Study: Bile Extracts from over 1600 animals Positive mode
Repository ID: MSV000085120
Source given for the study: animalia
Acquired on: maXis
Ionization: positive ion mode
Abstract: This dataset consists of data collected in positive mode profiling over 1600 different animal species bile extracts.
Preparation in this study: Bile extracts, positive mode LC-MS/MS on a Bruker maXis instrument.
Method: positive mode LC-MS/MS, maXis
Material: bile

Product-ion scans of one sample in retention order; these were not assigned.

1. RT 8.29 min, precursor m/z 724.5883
{"mzs": [98.986,100.120,158.970,171.002,184.073,185.092,189.019,301.093,301.139,302.148,333.229,334.303,337.108,360.310,361.317,364.352,386.335,387.353,388.349,410.334,413.264,414.173,414.267,415.269,685.433],
 "intensities": [2,3,2,3,16,2,4,3,17,3,3,5,8,3,4,3,22,5,3,4,100,4,29,4,3]}

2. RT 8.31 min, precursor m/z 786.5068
{"mzs": [104.111,119.089,121.103,135.119,161.131,175.158,184.076,185.075,199.153,201.165,203.183,226.954,267.226,277.176,310.921,328.267,330.276,359.227,359.264,361.221,361.277,378.915,393.302,413.265,414.282,645.352,645.466,646.476,647.465,647.527],
 "intensities": [3,6,2,2,2,3,100,3,2,5,5,3,3,2,2,3,2,3,4,3,11,2,3,5,2,2,15,12,4,3]}

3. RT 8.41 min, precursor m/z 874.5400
{"mzs": [105.069,129.073,131.086,135.083,146.948,146.983,184.075,200.958,216.925,219.167,226.948,347.317,385.266,413.221,413.257,485.357,486.360,487.231,513.244,524.318,525.246,536.343,669.483,670.494,691.262,691.318,691.469,692.470,693.474,694.477,815.272,815.330,815.464,816.460,817.480,874.536],
 "intensities": [4,5,9,3,5,75,19,7,4,3,4,3,3,5,7,12,5,8,4,3,3,4,14,8,4,5,100,52,16,8,4,4,34,17,5,25]}

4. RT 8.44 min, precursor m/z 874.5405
{"mzs": [105.069,119.089,132.088,145.107,146.952,146.985,147.117,147.992,164.992,184.072,362.929,385.263,386.280,413.268,481.298,485.337,487.216,488.219,491.261,513.235,669.488,670.501,691.273,691.321,691.468,692.324,692.474,693.490,694.429,806.478,815.460,816.472,817.485,874.538],
 "intensities": [3,5,2,4,4,76,2,4,6,9,2,4,3,3,2,3,8,4,2,5,11,5,4,5,100,3,52,13,2,3,33,23,4,38]}

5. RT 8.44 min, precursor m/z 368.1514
{"mzs": [165.980,166.988,199.967,200.969,201.963],
 "intensities": [25,29,100,8,9]}

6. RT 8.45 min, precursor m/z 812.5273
{"mzs": [105.075,125.001,133.107,145.103,146.981,147.114,161.127,184.075,185.079,200.953,201.161,203.179,269.215,330.279,385.273,386.272,413.271,669.506,671.404,671.503,672.387,672.500,673.498],
 "intensities": [5,3,4,2,3,2,2,100,8,3,3,4,2,4,9,3,3,4,2,25,2,12,3]}

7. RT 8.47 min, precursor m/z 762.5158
{"mzs": [95.089,107.091,117.074,119.095,120.968,131.082,143.090,158.112,158.967,159.118,164.015,183.117,183.977,184.076,186.092,201.156,219.216,226.943,237.220,254.981,264.221,291.913,311.261,337.279,354.275,384.291,385.240,385.288,514.457,560.270,576.452,578.500,621.487,622.479,623.491,760.614],
 "intensities": [15,8,18,11,7,6,8,6,9,8,6,8,6,100,6,6,12,8,11,6,6,6,12,10,11,6,7,9,9,7,8,6,86,42,24,6]}

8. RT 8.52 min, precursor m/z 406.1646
{"mzs": [109.103,142.078,154.081,155.087,167.997,168.999,169.988,183.118,184.077,197.135,227.189,239.178,240.188,264.262,390.363],
 "intensities": [4,4,7,76,100,14,6,32,11,6,4,51,9,7,3]}

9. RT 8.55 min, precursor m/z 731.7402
{"mzs": [184.076,284.295,285.298,366.371,367.376,368.383],
 "intensities": [3,18,4,100,28,3]}

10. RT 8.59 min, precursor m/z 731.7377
{"mzs": [146.990,158.964,176.071,184.077,199.963,200.950,226.951,284.292,285.299,320.857,337.106,366.371,367.296,367.363,385.263,392.380,393.382,422.801,548.789,604.460,675.411],
 "intensities": [5,8,5,30,8,13,13,14,8,8,6,100,7,20,6,6,5,5,5,5,8]}

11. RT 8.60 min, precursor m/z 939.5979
{"mzs": [146.985,158.970,177.043,178.081,184.071,200.949,216.915,218.921,226.951,305.967,341.265,362.927,488.208,527.272,528.304,532.910,537.286,591.398,617.431,618.440,661.414,662.409,662.453,691.429,691.475,692.455,716.433,742.445,754.405,774.500,830.052,874.518,875.541,937.568,937.731,939.596],
 "intensities": [3,1,1,1,1,1,1,1,2,2,1,1,1,1,1,1,1,1,1,1,2,1,1,1,2,1,1,1,1,1,1,2,1,3,1,100]}

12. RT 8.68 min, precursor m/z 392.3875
{"mzs": [100.076,108.081,109.107,111.121,114.097,134.097,149.016,168.997,170.158,209.199,310.326],
 "intensities": [86,57,85,100,62,59,59,56,66,63,87]}

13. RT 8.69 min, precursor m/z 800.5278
{"mzs": [104.105,146.983,158.970,184.075,185.065,192.070,200.949,216.917,226.949,237.219,311.250,313.244,319.230,337.251,340.311,362.872,388.845,394.797,439.217,487.222,487.338,595.453,596.451,617.307,617.454,618.453,618.476,619.445,621.493,661.501,741.339,741.421,741.465,742.451,745.459,800.522],
 "intensities": [10,66,7,100,13,6,15,7,16,6,15,8,8,9,7,9,6,7,8,7,7,18,6,6,64,24,27,13,11,6,6,19,23,16,7,31]}

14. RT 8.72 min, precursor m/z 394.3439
{"mzs": [134.061,134.100,135.096,156.079,181.159,184.067,184.890,212.200,270.118,310.297,311.317,312.323,322.246,323.255,392.389,394.343],
 "intensities": [2,23,3,2,2,2,2,2,2,3,2,2,3,5,9,100]}

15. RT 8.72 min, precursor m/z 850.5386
{"mzs": [146.984,184.020,184.074,185.077,226.957,667.351,667.471,668.470,669.481,791.455,792.464,850.530],
 "intensities": [13,4,100,4,2,3,13,7,2,6,3,5]}

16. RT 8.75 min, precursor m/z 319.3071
{"mzs": [109.083,124.095,135.100,136.093,137.108,149.104,150.107,151.117,163.113,184.890,290.275,291.281,304.290,319.309],
 "intensities": [12,3,7,4,4,4,5,6,3,8,6,5,8,100]}

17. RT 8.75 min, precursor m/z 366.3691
{"mzs": [97.108,102.097,109.107,112.085,125.096,135.118,135.139,153.135,158.967,161.012,163.149,165.980,168.143,177.167,184.890,199.957,240.233,254.246,266.279,282.264,284.227,284.294,285.299,331.310,364.332,366.371],
 "intensities": [4,10,7,4,5,7,4,5,4,4,5,5,4,7,11,4,7,5,7,4,5,100,11,7,5,10]}

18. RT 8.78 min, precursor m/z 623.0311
{"mzs": [158.967,167.998,204.977,216.916,247.938,265.940,287.956,289.935,307.958,309.271,309.955,331.951,332.940,333.951,340.351,351.956,352.935,353.955,371.973,373.964,393.961,413.935,413.974,415.969,416.951,455.987,475.995,477.997,478.962,493.999,539.906,540.008,541.007,558.016,601.982,623.033],
 "intensities": [7,5,6,6,9,5,6,9,5,5,6,16,6,6,5,12,7,9,11,7,20,7,16,18,7,16,23,33,5,5,7,100,9,35,5,95]}

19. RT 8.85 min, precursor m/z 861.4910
{"mzs": [115.073,141.067,142.942,146.987,163.985,164.014,184.053,184.073,200.949,226.946,227.951,260.915,302.152,364.871,407.251,413.261,435.742,470.294,497.267,527.251,538.125,595.125,617.466,679.429,697.535,741.511,742.565,796.519,858.433,859.451,859.515,859.560,859.639,861.497],
 "intensities": [1,1,1,2,1,1,2,5,1,2,1,1,1,1,1,1,1,1,1,1,1,1,2,1,1,1,1,1,1,1,1,1,1,100]}

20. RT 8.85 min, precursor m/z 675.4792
{"mzs": [117.079,137.083,161.133,181.156,184.074,185.084,200.954,216.891,226.947,257.238,264.177,273.222,277.183,278.171,290.251,338.094,363.211,364.214,419.242,420.217,446.265,536.362,631.479,632.454,656.529,672.484,673.437,673.526,673.616,675.481],
 "intensities": [4,3,3,4,57,4,23,3,3,3,3,3,3,3,5,3,39,9,16,3,3,3,3,3,4,3,4,6,5,100]}

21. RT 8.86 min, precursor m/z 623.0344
{"mzs": [125.992,212.913,216.924,226.947,228.973,245.938,269.943,287.949,289.938,291.933,329.952,331.953,351.963,352.939,353.955,371.965,373.975,393.968,395.958,413.973,415.969,416.954,455.991,457.989,475.989,477.984,478.924,478.973,539.917,540.008,540.979,541.017,558.016,559.022,602.026,623.030],
 "intensities": [6,6,6,5,5,5,5,7,9,8,7,14,10,8,7,7,7,20,5,20,18,6,14,6,21,31,7,7,10,100,9,10,31,5,5,80]}

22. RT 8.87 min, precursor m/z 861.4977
{"mzs": [120.973,139.122,142.937,146.984,158.962,184.038,184.075,185.084,216.922,226.946,331.201,413.241,414.270,456.829,469.359,485.356,521.292,617.387,679.487,719.461,719.515,720.482,721.378,741.540,742.545,818.472,859.404,859.464,859.551,859.655,861.491],
 "intensities": [1,1,2,1,2,1,6,1,1,2,1,1,1,1,1,1,1,1,1,1,1,1,1,2,1,1,1,1,1,1,100]}

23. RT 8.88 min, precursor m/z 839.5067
{"mzs": [131.097,135.127,146.980,158.971,161.103,184.075,188.156,225.160,226.953,251.179,252.163,381.309,411.312,447.332,683.539,684.563,697.441,697.526,719.559,720.558,723.521,724.546,741.550,742.499,742.550,743.545,759.407,759.550,760.399,760.564,761.570,836.527],
 "intensities": [3,2,4,3,2,16,2,2,7,4,2,4,2,2,4,3,3,3,6,3,3,3,21,5,13,3,5,100,7,60,9,3]}

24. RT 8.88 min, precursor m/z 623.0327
{"mzs": [125.992,168.002,186.961,204.967,216.919,245.932,247.927,268.986,269.936,274.917,287.944,289.945,290.012,291.938,292.928,311.297,311.943,331.955,333.943,340.357,351.960,353.954,373.961,393.969,413.982,414.979,415.964,455.985,457.997,476.002,477.983,540.006,541.000,558.017,621.432,623.034],
 "intensities": [7,6,8,10,8,5,6,6,8,5,5,9,6,8,7,5,7,13,6,6,17,7,5,26,18,5,17,20,7,17,38,100,12,39,5,74]}

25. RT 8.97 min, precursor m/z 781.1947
{"mzs": [146.989,167.988,173.148,184.006,184.074,184.882,185.048,185.074,185.988,200.955,216.920,226.922,300.041,313.273,357.032,415.233,452.792,480.892,495.326,555.413,558.466,610.405,614.958,652.484,714.581,742.109,779.545],
 "intensities": [3,3,3,3,100,3,2,7,5,3,6,2,2,3,2,3,2,2,2,2,2,2,2,3,2,2,3]}

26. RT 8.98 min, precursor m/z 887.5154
{"mzs": [114.061,184.059,200.959,216.921,218.916,226.946,278.183,352.792,412.088,430.875,437.185,549.349,705.487,765.529,816.474,820.505,885.188,885.509,885.584,887.512],
 "intensities": [1,2,2,4,1,4,2,2,1,1,1,1,1,1,2,1,1,2,2,100]}

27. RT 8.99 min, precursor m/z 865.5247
{"mzs": [183.116,184.069,216.924,218.910,226.955,251.182,269.195,270.980,617.446,618.464,709.536,710.557,745.588,746.573,749.557,750.560,767.380,767.558,768.573,769.517,769.570,785.314,785.385,785.564,786.478,786.570,787.389,787.505,787.570,800.521,808.474,861.430,861.496,862.492,863.498,865.520],
 "intensities": [2,10,3,3,5,2,2,2,4,3,4,2,4,5,5,5,2,31,14,2,4,3,5,100,7,57,2,3,11,2,3,4,4,12,9,3]}

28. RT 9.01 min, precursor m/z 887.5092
{"mzs": [142.941,184.071,226.959,767.538,767.572,768.558,786.551,885.499,887.509],
 "intensities": [2,1,1,1,1,1,1,1,100]}

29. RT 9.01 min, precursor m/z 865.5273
{"mzs": [745.576,746.588,749.554,750.547,767.559,768.564,769.571,785.570,786.378,786.573,787.576,788.585,861.438,862.488,863.496],
 "intensities": [5,2,6,3,27,12,5,100,2,46,17,3,2,3,2]}

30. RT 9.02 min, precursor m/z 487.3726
{"mzs": [147.054,158.963,171.007,175.033,441.272,441.331,442.249,442.294,442.337,443.349,447.349,487.371],
 "intensities": [10,5,5,13,10,100,5,7,23,5,5,9]}

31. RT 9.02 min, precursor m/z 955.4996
{"mzs": [226.947,887.315,887.505,888.349,888.386,888.515,889.389,889.496,890.505],
 "intensities": [3,4,100,3,5,53,3,18,5]}

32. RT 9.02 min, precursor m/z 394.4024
{"mzs": [102.093,130.124,157.129,312.204,312.246,312.324,313.324,314.332],
 "intensities": [4,3,3,4,4,100,22,3]}

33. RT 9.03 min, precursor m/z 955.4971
{"mzs": [887.295,887.348,887.510,888.356,888.518,889.384,889.517,890.521,891.517,955.506],
 "intensities": [4,5,100,6,55,3,26,9,2,2]}

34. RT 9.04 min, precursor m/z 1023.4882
{"mzs": [200.952,392.190,887.314,887.509,888.509,889.508,890.469,890.532,955.502,1023.490],
 "intensities": [3,2,4,100,62,20,6,4,3,7]}

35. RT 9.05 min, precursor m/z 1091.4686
{"mzs": [123.045,216.930,220.029,226.910,226.951,292.066,549.352,556.786,667.447,885.529,886.490,887.201,887.317,887.518,887.629,888.508,889.437,889.520,890.505,900.555,955.464,956.505,1023.482,1024.453,1025.498,1091.468],
 "intensities": [4,4,4,4,10,4,4,4,4,4,4,4,6,100,4,63,5,22,6,4,4,8,12,5,4,6]}

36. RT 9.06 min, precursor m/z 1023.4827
{"mzs": [95.094,226.925,226.954,498.889,750.583,887.225,887.322,887.512,888.313,888.506,889.509,890.458,890.516,891.514,936.442,955.515],
 "intensities": [3,3,5,3,3,4,3,100,3,77,23,3,4,3,3,3]}

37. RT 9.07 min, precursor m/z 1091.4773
{"mzs": [119.091,226.936,226.959,392.849,600.757,887.305,887.377,887.511,888.508,889.383,889.524,890.525,955.218,955.511,1024.492,1045.451],
 "intensities": [4,7,11,4,4,6,4,100,53,5,22,6,4,6,4,4]}

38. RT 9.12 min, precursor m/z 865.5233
{"mzs": [158.964,184.075,226.956,232.907,363.302,388.850,462.289,710.556,721.486,721.521,731.526,741.457,743.575,745.583,747.568,749.497,749.564,750.556,767.556,768.563,769.559,785.383,785.565,786.452,786.567,787.579,788.586,800.503,861.491,862.503,862.605,863.275,863.365,863.511,863.646,865.521],
 "intensities": [2,3,8,2,3,3,2,3,3,3,2,3,3,4,3,3,4,4,20,8,3,3,93,2,38,14,6,5,2,3,2,3,6,100,3,23]}

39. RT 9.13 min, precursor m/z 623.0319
{"mzs": [109.101,158.970,200.953,226.948,266.922,269.926,287.952,289.938,290.011,290.919,311.298,311.937,312.302,331.942,333.936,340.355,341.351,349.969,351.969,352.951,391.976,393.967,411.965,413.977,415.976,455.967,455.989,457.954,475.998,477.991,539.872,540.004,541.005,558.010,621.465,623.033],
 "intensities": [5,11,9,12,5,6,7,9,5,10,14,5,8,13,5,20,7,8,13,6,8,36,9,25,11,15,18,6,22,57,11,98,17,41,10,100]}

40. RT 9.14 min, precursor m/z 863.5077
{"mzs": [142.943,158.960,184.079,184.881,200.952,213.162,216.932,225.166,226.950,253.198,321.847,352.906,524.793,617.460,691.548,731.516,735.511,736.443,743.509,743.576,744.522,746.569,749.473,749.533,767.559,768.488,768.558,784.565,785.404,785.577,786.573,787.541,800.527,861.448,861.500,863.506],
 "intensities": [3,2,2,1,2,1,2,1,3,1,1,2,1,3,1,2,2,2,2,2,2,2,2,2,9,1,6,1,2,39,16,3,1,3,5,100]}
